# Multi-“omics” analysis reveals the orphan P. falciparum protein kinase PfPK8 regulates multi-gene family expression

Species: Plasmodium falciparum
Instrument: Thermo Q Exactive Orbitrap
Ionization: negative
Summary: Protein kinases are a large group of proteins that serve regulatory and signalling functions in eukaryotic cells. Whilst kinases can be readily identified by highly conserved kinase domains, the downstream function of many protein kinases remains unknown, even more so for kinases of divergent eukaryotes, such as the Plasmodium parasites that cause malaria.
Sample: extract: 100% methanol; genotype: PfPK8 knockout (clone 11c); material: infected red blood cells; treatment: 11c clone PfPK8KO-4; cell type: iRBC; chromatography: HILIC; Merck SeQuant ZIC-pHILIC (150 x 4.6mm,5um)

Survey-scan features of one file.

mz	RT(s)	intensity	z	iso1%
515.145	556	7.2e4	-	-
236.995	556	5.8e4	-	-
381.178	556	5.7e4	-	-
789.549	557	8.0e4	-	-
112.993	558	1.0e5	-	-
620.273	559	7.9e4	-	-
251.070	560	2.0e5	-	-
328.045	561	9.4e4	-	-
93.973	561	7.8e4	-	-
253.131	561	1.1e5	-	-
296.137	563	6.9e4	-	-
94.980	563	1.9e5	-	-
152.018	563	8.5e4	-	-
873.673	563	6.6e4	-	-
89.019	564	2.0e5	-	-
89.032	564	1.1e5	-	-
239.061	564	8.3e4	-	-
335.069	564	8.0e4	-	-
475.117	565	1.3e5	-	-
751.245	565	7.5e4	-	-
534.236	565	7.0e4	-	-
513.146	566	2.5e5	-	-
238.126	566	1.2e5	-	-
89.019	566	9.8e4	-	-
112.997	566	8.5e4	-	-
736.274	567	1.2e5	-	-
650.319	567	9.6e4	-	-
143.035	567	6.9e4	-	-
491.229	567	6.9e4	-	-
412.219	568	2.0e5	1	20
205.606	568	9.4e4	-	-
203.104	568	7.9e4	-	-
193.072	568	6.4e4	-	-
475.262	569	1.2e5	-	-
360.071	569	7.4e4	-	-
128.030	569	6.6e4	-	-
237.151	569	6.4e4	-	-
692.430	571	6.6e4	-	-
217.082	572	2.0e5	-	-
112.977	572	1.5e5	-	-
